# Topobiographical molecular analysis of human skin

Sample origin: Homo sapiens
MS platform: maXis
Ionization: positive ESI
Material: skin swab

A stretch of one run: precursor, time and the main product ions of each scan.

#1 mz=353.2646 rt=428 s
mass,INTENSITY
153.0006,6
153.9948,5
166.9890,7
168.0674,5
168.9992,6
185.0108,6
217.0380,12
305.2368,11
308.1493,8
311.1552,6
329.1591,9
330.1641,7
351.2496,29
353.2656,100

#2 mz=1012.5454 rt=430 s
mass,INTENSITY
105.0352,34
111.0435,38
177.0912,96
201.1107,77
207.0945,30
273.1663,29
274.1748,26
377.1952,67
401.2253,26
477.2431,32
599.2858,30
945.4296,47
995.5247,27
1012.5494,100

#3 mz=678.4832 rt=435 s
mass,INTENSITY
94.0742,5
134.9737,5
151.1616,5
250.1265,5
331.2368,7
337.1017,20
338.1156,5
365.1392,17
366.1337,6
674.5253,6
675.4717,6
675.5264,12
676.5131,5
678.4828,100

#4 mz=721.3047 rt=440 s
mass,INTENSITY
105.0331,62
177.0914,42
178.0934,58
189.1639,34
247.2448,34
276.2081,36
325.2423,37
365.1312,34
365.2665,51
379.2119,38
379.2905,100
380.2807,41
718.4677,37
719.4215,55

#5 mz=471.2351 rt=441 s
mass,INTENSITY
142.9397,8
155.1331,7
157.0783,7
186.1404,7
203.1899,7
207.1345,7
223.1407,7
257.2172,8
277.1374,7
297.1695,7
371.2939,7
432.3579,7
469.3077,16
471.2344,100

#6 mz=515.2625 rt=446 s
mass,INTENSITY
142.9399,5
149.1294,2
227.1273,2
243.1252,2
245.1364,2
246.1453,3
312.2567,2
347.2533,2
391.2767,2
411.3029,2
477.3447,2
481.3610,2
513.3218,10
515.2620,100

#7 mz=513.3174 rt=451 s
mass,INTENSITY
142.9408,16
233.0716,13
254.1495,12
309.2764,53
353.2501,15
354.2521,14
371.2537,29
397.2794,14
435.3689,18
436.3710,22
455.3109,25
510.3535,16
511.3408,49
513.3178,100

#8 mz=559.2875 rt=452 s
mass,INTENSITY
142.9362,6
195.0578,3
301.2095,3
331.2079,3
337.2241,3
391.2802,3
395.3209,2
411.3046,4
455.3287,5
456.3391,3
479.3381,3
480.3376,3
515.2721,3
559.2873,100

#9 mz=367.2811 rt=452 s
mass,INTENSITY
139.9909,6
149.1320,5
151.0027,6
153.0204,8
172.1129,5
196.0155,5
211.1403,5
221.1817,5
241.1022,5
243.0989,5
249.2311,6
325.1599,5
365.1361,100
367.2799,57

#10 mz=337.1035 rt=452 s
mass,INTENSITY
91.0498,3
95.0197,3
115.0494,4
169.1933,4
206.1028,4
257.2477,11
294.7340,4
303.2331,4
303.7701,4
311.2002,4
317.1459,3
322.3156,4
335.2542,5
337.1028,100

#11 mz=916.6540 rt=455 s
mass,INTENSITY
247.9306,8
248.9129,13
309.2787,100
310.2830,16
321.9297,14
433.9415,11
453.9487,20
559.2878,35
563.9658,11
565.9551,12
677.9785,17
789.9966,34
899.6264,11
916.6556,90

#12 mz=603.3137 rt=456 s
mass,INTENSITY
142.9377,11
151.0302,7
193.0330,7
195.0616,6
214.1005,6
221.0752,7
239.0884,14
259.1021,7
407.3362,6
483.3517,14
484.3595,10
491.3132,6
499.3520,11
603.3151,100

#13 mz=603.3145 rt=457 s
mass,INTENSITY
142.9376,4
195.0579,2
239.0860,2
243.1158,1
265.0992,2
283.1154,1
287.1471,1
345.2097,1
483.3624,7
484.3659,2
499.3583,3
500.3640,1
523.3632,2
603.3137,100

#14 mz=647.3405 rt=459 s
mass,INTENSITY
151.0399,4
195.0614,3
243.1211,3
250.1174,3
265.1012,3
287.1442,4
347.2563,3
527.3931,25
528.3925,10
602.4135,8
607.4257,5
625.4300,4
645.3956,3
647.3406,100

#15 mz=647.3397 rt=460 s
mass,INTENSITY
142.9829,28
237.1432,16
239.1616,17
243.1959,14
265.1857,12
287.2379,26
391.4066,16
479.4830,11
527.5594,100
528.5662,28
529.5664,11
567.5691,16
607.6147,11
625.6450,17

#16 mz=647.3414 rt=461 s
mass,INTENSITY
105.0668,15
109.0982,16
133.1236,15
142.9835,36
239.1649,33
265.1833,21
303.3153,19
309.2224,19
310.2365,25
371.3478,26
527.5560,100
528.5662,40
544.5524,16
559.4762,22

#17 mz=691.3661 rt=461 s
mass,INTENSITY
193.1022,16
221.1468,19
239.1618,15
287.2373,24
309.2295,18
332.2837,13
347.3644,15
527.5566,18
571.5995,100
572.6028,79
589.6167,16
590.6233,19
591.6265,23
592.6241,19

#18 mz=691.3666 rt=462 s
mass,INTENSITY
239.0876,3
243.1216,2
309.1276,2
309.2761,2
391.2818,4
483.3751,2
571.4207,25
572.4192,10
589.4240,4
590.4365,2
591.4323,3
611.4680,2
612.4871,3
691.3673,100

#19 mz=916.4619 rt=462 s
mass,INTENSITY
105.0335,17
177.0897,73
178.0951,16
319.9358,25
321.9334,37
341.9329,16
377.1969,46
378.2052,23
453.9505,31
545.9644,22
565.9665,16
677.9810,51
789.9904,46
916.4678,100

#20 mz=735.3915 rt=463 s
mass,INTENSITY
239.0784,4
283.1112,4
366.1495,3
391.2805,4
615.4432,31
616.4405,13
617.4410,4
618.4561,3
633.4606,7
634.4593,15
635.4592,8
636.4561,9
655.4865,3
735.3931,100

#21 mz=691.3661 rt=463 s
mass,INTENSITY
133.0883,3
142.9393,4
195.0617,4
239.0876,8
265.1037,6
347.2557,4
527.3839,3
571.4142,27
572.4252,9
589.4055,5
590.4391,4
591.4335,3
611.4688,4
691.3681,100

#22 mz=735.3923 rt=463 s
mass,INTENSITY
239.0875,6
283.1156,4
309.1295,3
365.1328,8
392.2757,3
527.3950,4
571.4150,4
615.4451,27
616.4517,11
633.4587,9
634.4569,18
635.4586,9
733.4696,3
735.3895,100

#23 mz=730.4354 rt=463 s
mass,INTENSITY
251.0771,2
338.1073,3
377.2141,2
605.3933,3
615.4518,4
633.4548,100
634.4573,43
635.4656,7

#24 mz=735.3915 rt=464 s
mass,INTENSITY
237.0775,5
283.1097,5
287.1394,5
353.1716,4
353.2190,4
391.2820,4
615.4449,44
616.4470,14
633.4516,4
634.4519,7
635.4528,10
655.5145,7
723.5106,3
735.3919,100

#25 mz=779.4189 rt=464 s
mass,INTENSITY
377.2991,7
418.3253,6
421.2913,9
596.5262,7
659.4706,29
660.4695,21
661.4680,8
677.4763,9
678.4761,10
679.4877,14
680.5004,6
699.5342,9
701.5186,6
779.4197,100

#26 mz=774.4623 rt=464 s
mass,INTENSITY
142.9328,3
297.2701,3
303.1119,4
317.0467,3
529.2964,3
596.5229,3
659.4663,7
672.5179,3
673.5194,6
677.4807,100
678.4821,41
679.4906,7
680.4844,5
699.5295,4

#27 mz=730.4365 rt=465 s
mass,INTENSITY
133.0837,6
149.1295,6
183.0014,6
189.8318,5
297.2838,8
457.2450,5
471.4228,5
615.4470,15
633.4540,100
634.4619,34
635.4564,16
691.3647,6
727.4711,6
727.5301,6

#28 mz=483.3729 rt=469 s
mass,INTENSITY
107.0895,10
149.0906,8
170.1152,8
239.2452,9
392.3392,9
441.2046,12
441.2322,15
445.3723,23
464.3408,12
480.3477,10
480.3911,10
481.3035,16
481.3620,42
483.3719,100

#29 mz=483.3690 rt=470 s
mass,INTENSITY
121.0999,6
127.1431,6
133.0849,6
134.0835,6
227.1274,16
228.1257,8
435.3756,16
436.3741,6
437.3735,9
445.3577,9
445.8160,6
480.3798,16
481.3654,48
483.3716,100

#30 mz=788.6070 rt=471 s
mass,INTENSITY
121.0988,8
219.1725,7
247.9803,7
312.7843,8
333.1935,8
395.2081,7
403.2835,9
424.3744,7
443.3509,8
496.3309,7
771.5586,11
771.5777,11
771.5924,13
788.6074,100

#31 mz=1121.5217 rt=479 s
mass,INTENSITY
151.0761,10
177.0873,27
195.0979,10
346.0928,12
377.2037,17
745.3451,23
799.3964,11
800.4042,10
801.3845,11
999.4556,10
999.5141,13
1000.4754,12
1116.5684,10
1121.5283,100

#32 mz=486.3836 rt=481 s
mass,INTENSITY
125.0984,5
135.1239,5
139.0758,5
173.1553,10
178.0961,7
193.1237,5
197.1194,6
289.1858,5
311.2914,5
341.2783,5
405.3162,6
427.3554,11
483.3266,6
486.3840,100

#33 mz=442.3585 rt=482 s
mass,INTENSITY
151.0948,21
153.0967,10
175.1337,8
256.2773,8
279.2328,18
361.3320,10
362.3293,8
409.3401,14
423.3519,12
423.3819,11
425.3402,11
427.3727,11
440.3506,12
442.3594,100

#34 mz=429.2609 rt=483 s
mass,INTENSITY
131.0842,4
135.1170,4
137.0968,4
160.9876,4
185.1461,5
198.1207,4
225.0398,4
245.2260,3
279.2102,4
332.2590,5
391.3248,4
409.3333,5
427.3505,5
429.2625,100

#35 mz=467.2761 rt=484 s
mass,INTENSITY
105.0315,7
107.0895,4
210.1331,4
217.1547,5
217.1957,4
253.2230,4
353.2450,4
384.3066,5
391.3356,4
421.3484,5
453.1892,4
465.3441,5
465.4070,4
467.2772,100

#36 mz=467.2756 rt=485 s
mass,INTENSITY
125.0939,9
126.0655,9
151.0589,10
177.0521,10
177.0865,12
280.2345,11
283.2049,9
295.2066,10
348.2451,11
453.2400,10
465.3410,17
465.3510,14
465.3660,12
467.2758,100

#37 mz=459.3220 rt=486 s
mass,INTENSITY
107.0833,8
117.0694,7
135.1193,7
145.0684,7
149.0565,10
174.1300,7
177.0899,13
279.2289,23
361.3308,7
415.3617,8
442.2753,7
443.3523,10
457.2998,7
459.3214,100

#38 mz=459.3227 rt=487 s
mass,INTENSITY
109.1010,9
135.1193,14
137.0957,9
143.0827,9
149.0616,15
163.0746,8
189.1667,8
192.9513,8
279.2401,8
343.2538,12
429.7448,9
457.3230,12
457.3605,18
459.3180,100

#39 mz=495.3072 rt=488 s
mass,INTENSITY
127.1484,9
149.0616,9
155.1084,10
169.1907,9
177.0926,9
239.1455,9
246.0879,9
355.1551,10
449.3812,17
450.3774,12
469.3142,9
493.2910,11
493.3402,16
495.3087,100

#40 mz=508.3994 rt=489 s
mass,INTENSITY
105.0671,8
143.1112,9
161.1424,9
195.1375,10
218.0522,8
235.2166,10
283.2688,12
383.1537,10
427.3383,100
428.3430,30
429.3406,12
505.3496,9
506.3626,12
508.3944,18

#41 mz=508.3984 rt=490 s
mass,INTENSITY
95.0506,19
125.1001,20
131.0863,12
143.1068,18
243.1575,31
427.3374,100
428.3421,43
429.3402,22
449.7751,14
485.8028,13
505.3471,32
506.3548,20
506.4564,13
508.4010,31

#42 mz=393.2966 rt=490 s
mass,INTENSITY
95.0835,2
145.0958,3
145.9702,2
151.1443,3
153.0670,2
159.1134,3
213.1578,2
228.2186,2
247.2384,2
284.9038,2
294.7953,2
316.3140,2
377.2332,2
393.2954,100

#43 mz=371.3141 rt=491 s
mass,INTENSITY
110.1022,8
163.1329,16
169.0845,7
191.1785,20
210.2021,8
217.0754,8
242.1568,7
252.8350,7
253.2164,100
254.2241,18
281.2472,9
288.1417,8
295.2666,7
368.4295,8

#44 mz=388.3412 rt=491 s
mass,INTENSITY
107.0745,5
145.1215,13
157.1245,5
163.1324,6
187.1645,4
191.1781,13
209.1928,9
253.2150,100
254.2194,25
263.2410,6
281.2490,9
309.2796,5
349.2729,7
371.3103,8

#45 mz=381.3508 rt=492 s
mass,INTENSITY
105.0697,9
113.1357,7
118.0828,7
131.0870,11
142.0783,12
145.1004,12
146.1024,7
159.1196,10
189.1607,10
213.1589,12
219.2122,9
227.1926,9
275.2746,11
381.3501,100

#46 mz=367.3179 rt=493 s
mass,INTENSITY
109.1052,6
127.1125,7
161.1315,5
174.1301,8
243.0959,5
251.9981,5
287.2853,8
304.2971,6
325.2890,5
337.3409,4
351.3245,5
365.1370,100
365.2776,5
367.3191,55

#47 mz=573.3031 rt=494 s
mass,INTENSITY
97.1049,5
111.0474,4
142.9392,10
145.1019,5
151.0344,9
211.1200,5
241.0836,5
453.3562,6
493.3464,5
536.9913,5
557.4451,5
561.3981,6
571.4056,8
573.3019,100

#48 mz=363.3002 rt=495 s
mass,INTENSITY
105.0346,39
106.0385,48
141.1625,96
158.9655,35
163.0743,100
165.0828,37
169.1544,41
215.9783,46
243.1007,59
257.9320,54
280.1613,46
305.2898,41
319.2882,41
350.1215,37

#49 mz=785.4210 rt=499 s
mass,INTENSITY
124.9983,8
135.1170,12
208.1059,7
211.1287,7
261.1868,8
365.1356,100
366.1394,17
387.2515,7
394.0426,10
419.3141,8
443.2757,60
444.2728,17
445.2859,7
495.7549,9

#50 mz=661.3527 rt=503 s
mass,INTENSITY
142.9385,18
170.1308,8
177.0920,9
195.0605,17
221.0811,11
239.0872,23
249.2248,7
301.0279,7
529.3650,7
541.4110,15
542.4073,13
576.9100,7
642.5674,13
661.3564,100

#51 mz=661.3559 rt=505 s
mass,INTENSITY
142.9375,8
195.0654,8
198.1340,5
221.1313,5
239.0844,6
241.0989,5
265.1089,7
267.2306,5
283.1177,6
350.0395,5
445.1819,5
541.4140,16
542.4106,11
661.3533,100

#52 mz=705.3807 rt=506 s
mass,INTENSITY
243.1194,5
265.1032,5
265.1544,6
287.1425,5
331.1834,5
372.1067,5
406.2455,6
497.3766,6
585.4320,31
586.4369,20
587.4463,8
605.4428,5
703.4843,7
705.3806,100

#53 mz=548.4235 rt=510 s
mass,INTENSITY
117.0904,18
173.1532,42
231.1979,12
233.1721,14
295.2268,32
405.3107,10
502.5965,11
531.4809,15
537.5076,11
539.9108,58
540.4175,19
542.3878,16
542.8915,15
548.4240,100

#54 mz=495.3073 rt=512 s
mass,INTENSITY
95.0894,6
107.0854,7
127.1097,11
137.1307,6
141.0941,6
199.1402,7
209.1657,8
325.3212,7
355.2557,7
383.3407,6
383.4341,5
399.2822,8
493.3413,8
495.3105,100

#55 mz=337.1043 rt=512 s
mass,INTENSITY
126.9780,6
135.1147,5
255.8542,6
314.0444,6
320.1523,7
335.2515,5
337.1040,100

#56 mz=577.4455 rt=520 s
mass,INTENSITY
173.1546,13
212.1817,12
231.1923,14
251.2096,15
260.2430,16
269.7222,17
560.4346,12
561.5026,15
568.9301,49
569.4288,33
569.9326,14
571.4121,24
574.4158,14
577.4393,100

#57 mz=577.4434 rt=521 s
mass,INTENSITY
115.1115,12
117.0910,18
173.1509,15
232.1999,9
298.7453,13
386.3250,8
539.4875,9
560.5150,10
568.9316,53
569.4346,43
571.4051,14
571.9153,12
575.4299,14
577.4449,100

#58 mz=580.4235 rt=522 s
mass,INTENSITY
115.1121,11
173.1550,28
231.1979,10
298.7343,14
568.9303,31
569.4311,26
570.4410,11
571.4092,37
571.9147,19
572.4039,18
577.4476,86
577.9437,67
578.4433,28
580.4269,100

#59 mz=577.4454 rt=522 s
mass,INTENSITY
115.1106,12
173.1527,10
175.1355,9
233.1870,8
272.1959,10
289.2346,8
337.1115,9
451.2569,8
568.9307,43
569.4330,29
569.9376,21
571.4192,13
575.4747,9
577.4462,100

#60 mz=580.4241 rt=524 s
mass,INTENSITY
141.1149,16
173.1544,16
243.1782,13
293.2063,13
568.9276,36
569.4343,14
569.9354,14
571.4037,19
571.9167,28
577.4523,37
577.9464,33
578.4558,24
578.9095,30
580.4280,100
